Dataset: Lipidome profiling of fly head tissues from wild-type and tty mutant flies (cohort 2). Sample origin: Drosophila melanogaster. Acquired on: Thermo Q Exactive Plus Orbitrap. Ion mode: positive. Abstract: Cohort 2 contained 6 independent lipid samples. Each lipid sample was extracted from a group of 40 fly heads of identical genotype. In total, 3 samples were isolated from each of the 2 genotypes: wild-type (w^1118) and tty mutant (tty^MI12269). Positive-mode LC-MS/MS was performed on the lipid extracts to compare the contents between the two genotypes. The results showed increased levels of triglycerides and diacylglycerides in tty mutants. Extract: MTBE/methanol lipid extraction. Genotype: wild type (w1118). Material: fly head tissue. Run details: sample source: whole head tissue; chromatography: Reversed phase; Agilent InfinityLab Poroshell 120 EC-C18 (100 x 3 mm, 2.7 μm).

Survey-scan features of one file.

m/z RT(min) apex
351.250 9.90 3.1e7
329.268 9.90 8.9e6
346.295 9.90 7.3e6
367.224 9.90 3.2e6
311.258 9.90 2.8e6
393.333 9.92 1.6e6
440.313 9.95 6.2e6
468.308 9.95 3.3e6
339.250 10.08 1.4e6
659.286 10.15 9.5e6
637.305 10.15 6.5e6
724.409 10.15 4.7e6
738.425 10.15 3.1e6
675.260 10.15 2.0e6
654.331 10.16 9.8e6
682.362 10.16 1.4e6
393.240 10.22 2.0e6
372.311 10.23 8.4e6
355.284 10.23 3.8e6
377.266 10.24 1.9e7
537.333 10.24 1.3e6
524.371 10.30 2.0e7
503.456 10.39 2.2e6
546.352 10.41 1.5e7
504.305 10.41 1.3e7
963.640 10.41 1.4e6
482.324 10.42 8.7e7
526.287 10.48 1.7e6
563.348 10.51 2.3e6
301.213 10.54 1.2e7
323.195 10.54 1.0e7
601.420 10.54 2.0e6
331.284 10.55 5.1e6
313.273 10.55 1.9e6
353.266 10.56 1.8e7
348.310 10.56 2.9e6
317.187 10.61 2.7e6
395.330 10.61 1.4e6
508.339 10.61 1.4e6
381.198 10.75 1.3e6
374.326 10.77 7.0e6
357.299 10.77 5.8e6
339.289 10.77 1.8e6
379.281 10.81 2.4e7
395.255 10.81 1.7e6
532.373 10.81 1.6e6
490.326 10.83 2.8e7
468.345 10.84 1.5e8
935.681 10.84 2.7e6
510.391 10.84 1.7e6
506.300 10.85 1.3e6
539.348 10.87 3.4e6
512.308 11.00 2.7e6
543.382 11.02 1.2e6
565.364 11.06 2.9e6
325.211 11.07 2.8e7
627.433 11.07 2.7e6
606.454 11.07 2.6e6
407.214 11.07 2.4e6
341.185 11.07 1.4e6
303.229 11.08 6.6e6
319.203 11.08 1.3e6
605.451 11.09 6.7e6
531.488 11.09 1.5e6
408.308 11.13 3.9e6
510.355 11.26 1.6e6
986.487 11.29 2.1e6
972.472 11.30 4.3e6
923.323 11.30 2.4e6
930.425 11.32 1.3e6
902.394 11.35 8.0e6
885.367 11.35 6.7e6
907.349 11.36 1.5e7
907.851 11.36 2.1e6
904.872 11.36 1.7e6
301.211 11.40 5.2e6
383.213 11.42 1.5e6
381.297 11.46 3.6e6
432.332 11.49 1.5e6
451.318 11.53 1.7e6
327.227 11.57 1.9e7
409.230 11.57 2.8e6
484.436 11.57 1.9e6
310.274 11.65 5.0e6
315.229 11.65 4.5e6
780.480 11.66 5.7e6
518.358 11.66 3.4e6
802.462 11.66 2.1e6
358.308 11.66 1.6e6
496.376 11.67 1.0e7
413.266 11.72 3.8e6
391.284 11.73 5.6e6
492.404 11.77 1.3e6
478.389 11.79 3.4e6
388.342 11.79 1.6e6
393.297 11.82 4.8e6
458.420 11.82 3.6e6
371.315 11.83 6.2e6
874.543 11.86 1.9e6
804.477 11.99 6.2e6
782.496 12.00 1.6e7
367.318 12.00 1.2e7
345.336 12.00 2.3e6
362.362 12.00 1.9e6
826.459 12.00 1.8e6
850.543 12.08 1.3e6
393.333 12.10 1.7e6
425.446 12.11 1.7e6
376.297 12.12 3.1e6
383.399 12.15 5.1e6
312.289 12.15 4.8e6
317.245 12.15 4.8e6
697.657 12.16 4.5e6
882.517 12.16 1.7e6
338.341 12.17 8.0e7
675.675 12.17 3.0e6
876.558 12.19 5.4e6
360.323 12.20 7.2e7
881.514 12.20 3.4e6
599.503 12.20 2.2e6
859.532 12.20 1.7e6
442.326 12.20 1.5e6
329.242 12.22 3.6e6
877.562 12.22 2.6e6
758.496 12.22 1.8e6
460.363 12.26 1.5e6
784.511 12.31 1.5e7
806.493 12.31 5.7e6
399.346 12.31 1.8e6
549.487 12.31 1.5e6
828.475 12.31 1.3e6
512.467 12.32 3.5e6
421.328 12.32 1.9e6
852.559 12.34 3.9e6
441.297 12.34 3.1e6
857.514 12.34 2.9e6
835.532 12.34 1.7e6
513.470 12.34 1.2e6
419.315 12.37 5.0e6
853.562 12.37 1.9e6
858.517 12.37 1.4e6
631.480 12.42 3.4e6
506.420 12.43 3.2e6
575.503 12.43 2.5e6
878.574 12.47 5.0e6
760.511 12.47 3.4e6
883.529 12.47 3.4e6
861.548 12.47 1.7e6
769.498 12.47 1.3e6
764.543 12.49 2.3e6
710.517 12.52 2.9e6
688.535 12.52 1.7e6
601.518 12.55 2.8e6
448.326 12.55 2.5e6
523.600 12.58 1.7e6
678.506 12.59 1.6e6
633.496 12.61 1.1e7
522.596 12.61 4.3e6
655.478 12.61 3.3e6
728.521 12.61 1.7e6
495.344 12.66 2.3e6
479.370 12.67 2.1e7
786.527 12.67 1.3e7
474.415 12.67 1.2e7
439.378 12.67 6.4e6
808.509 12.67 4.6e6
737.493 12.67 3.2e6
935.751 12.67 1.7e6
502.446 12.67 1.4e6
736.490 12.70 6.5e6
373.367 12.71 3.2e6
758.472 12.71 2.0e6
395.349 12.73 1.0e7
754.537 12.73 3.8e6
390.394 12.73 3.3e6
801.551 12.76 4.0e6
396.352 12.76 2.7e6
806.507 12.76 2.0e6
704.521 12.77 1.7e7
613.271 12.77 3.1e6
727.507 12.77 2.0e6
340.357 12.77 1.9e6
618.226 12.77 1.8e6
379.354 12.77 1.4e6
776.519 12.77 1.3e6
726.503 12.79 4.5e6
762.527 12.80 2.0e6
662.475 12.83 1.0e7
712.490 12.83 4.4e6
880.590 12.83 1.8e6
663.478 12.85 4.2e6
753.522 12.86 1.2e7
500.430 12.86 1.0e7
684.456 12.86 2.5e6
635.512 12.86 1.7e6
733.546 12.86 1.6e6
885.545 12.86 1.3e6
752.519 12.90 2.5e7
505.386 12.90 1.3e7
810.524 12.90 4.2e6
754.525 12.90 2.2e6
465.393 12.91 2.9e6
493.386 12.92 1.3e6
730.537 12.93 7.3e7
788.542 12.93 1.4e7
780.553 12.93 1.4e7
710.472 12.93 6.4e6
802.534 12.93 4.5e6
647.511 12.93 1.4e6
677.522 12.94 5.2e6
688.490 12.97 3.3e7
681.493 12.97 4.1e6
718.537 12.97 3.0e6
761.490 12.98 4.2e6
738.506 13.00 4.5e7
659.511 13.00 2.1e7
551.631 13.00 9.8e6
760.487 13.00 8.9e6
550.628 13.04 2.4e7
447.346 13.04 2.1e6
756.552 13.06 8.1e7
778.534 13.06 2.0e7
716.566 13.06 1.7e7
738.547 13.06 1.0e7
698.555 13.06 3.2e6
538.519 13.06 2.9e6
531.401 13.09 2.2e6
759.561 13.09 1.8e6
526.446 13.10 2.9e6
676.490 13.10 1.6e6
706.537 13.12 7.6e6
744.552 13.12 6.1e6
728.519 13.12 1.5e6
766.534 13.12 1.4e6
661.527 13.16 6.4e7
683.509 13.16 8.8e6
738.645 13.16 4.8e6
745.556 13.16 2.6e6
804.550 13.17 1.8e7
782.568 13.18 8.6e7
714.506 13.18 6.6e7
736.487 13.18 9.6e6
507.401 13.19 1.6e7
503.449 13.19 1.1e7
700.571 13.19 5.3e6
722.553 13.19 2.6e6
485.419 13.19 2.4e6
991.813 13.19 2.2e6
502.446 13.22 3.6e7
467.409 13.22 1.5e7
754.534 13.22 1.1e7
702.506 13.23 2.6e6
718.582 13.23 2.5e6
735.562 13.23 1.8e6
762.502 13.25 1.5e7
734.559 13.25 1.0e7
740.521 13.28 1.3e8
732.553 13.28 8.6e7
770.568 13.28 3.0e6
764.509 13.28 1.6e6
533.417 13.31 3.5e6
690.506 13.32 6.9e7
712.488 13.32 6.5e6
641.302 13.32 6.4e6
664.547 13.32 1.5e6
746.285 13.33 6.1e6
529.465 13.34 6.1e6
663.543 13.35 3.6e6
720.553 13.35 1.6e6
536.165 13.37 6.2e6
538.161 13.37 1.7e6
528.462 13.37 1.8e7
780.550 13.37 1.8e7
534.420 13.38 1.3e6
537.164 13.40 2.2e6
758.568 13.41 2.3e8
493.424 13.41 3.6e6
728.521 13.41 2.6e6
675.543 13.41 2.5e6
746.568 13.44 6.0e6
516.462 13.44 1.8e6
705.553 13.44 1.2e6
689.548 13.46 1.4e6
716.521 13.47 1.7e8
738.503 13.47 1.4e7
754.615 13.47 3.7e6
687.543 13.49 1.4e7
786.590 13.49 1.3e7
753.612 13.49 8.7e6
554.477 13.50 7.4e6
700.527 13.50 3.5e6
784.583 13.53 9.4e7
806.565 13.53 6.3e6
704.522 13.53 3.6e6
555.481 13.53 2.7e6
744.597 13.53 2.4e6
542.477 13.56 1.6e6
772.583 13.59 7.0e6
566.550 13.60 2.5e6
742.537 13.62 1.4e8
689.558 13.62 9.5e7
734.568 13.62 2.4e7
764.518 13.62 1.0e7
711.540 13.62 6.4e6
766.525 13.62 1.3e6
765.522 13.65 4.4e6
712.544 13.65 2.6e6
728.603 13.65 1.4e6
760.583 13.68 9.8e7
782.566 13.68 9.3e6
730.537 13.68 5.6e6
530.477 13.71 2.8e7
495.440 13.71 1.0e7
580.493 13.71 2.1e6
560.500 13.71 1.3e6
513.451 13.72 1.7e6
791.342 13.74 1.2e7
740.520 13.74 1.1e7
535.433 13.74 1.0e7
538.519 13.74 4.4e6
718.537 13.75 1.2e8
774.316 13.75 6.6e7
796.298 13.75 1.4e7
610.183 13.75 2.3e6
692.578 13.75 1.8e6
606.508 13.75 1.7e6
702.542 13.76 5.4e6
776.322 13.76 3.7e6
775.319 13.80 2.2e7
748.584 13.80 1.8e6
556.493 13.81 5.0e7
787.602 13.81 3.7e7
669.333 13.81 1.8e7
561.448 13.81 1.7e7
521.456 13.81 7.1e6
808.581 13.81 6.5e6
691.575 13.81 3.9e6
674.289 13.81 2.7e6
703.574 13.81 2.1e6
539.466 13.81 1.5e6
544.493 13.83 1.3e6
786.599 13.84 7.6e7
311.258 13.84 2.6e6
789.608 13.84 1.9e6
547.399 13.84 1.3e6
744.552 13.87 1.3e8
747.561 13.87 2.9e6
774.600 13.87 2.7e6
632.524 13.88 5.1e6
715.574 13.90 2.1e6
775.603 13.90 1.3e6
582.508 13.92 4.1e7
732.553 13.92 3.1e6
547.472 13.92 3.1e6
633.527 13.92 2.3e6
766.534 13.93 9.9e6
587.464 13.93 9.0e6
637.479 13.93 1.4e6
728.558 13.96 1.2e8
731.567 13.96 2.5e6
875.313 13.96 2.3e6
546.524 13.96 1.6e6
752.545 13.96 1.3e6
684.202 13.98 1.9e6
608.524 13.99 2.5e7
750.539 13.99 1.0e7
874.309 13.99 7.0e6
570.509 13.99 4.1e6
891.336 13.99 1.4e6
613.479 14.01 8.2e6
610.530 14.01 2.0e6
770.568 14.01 1.8e6
739.571 14.04 2.3e6
717.590 14.05 2.4e7
704.558 14.05 1.1e7
663.453 14.05 8.1e6
762.600 14.05 5.6e6
750.557 14.05 4.8e6
764.573 14.05 3.7e6
680.479 14.05 2.1e6
720.555 14.05 1.6e6
596.524 14.08 1.8e6
563.464 14.08 1.3e6
548.540 14.09 1.8e6
558.509 14.11 6.0e6
789.619 14.12 6.5e6
567.554 14.12 3.5e6
748.574 14.12 2.4e6
523.472 14.12 2.4e6
730.573 14.14 1.7e8
634.540 14.14 2.9e7
746.568 14.14 2.1e7
752.555 14.14 1.5e7
788.615 14.14 1.3e7
566.550 14.14 7.7e6
772.620 14.14 3.5e6
768.550 14.15 2.0e6
612.556 14.17 1.5e6
584.524 14.18 7.1e7
639.495 14.18 9.9e6
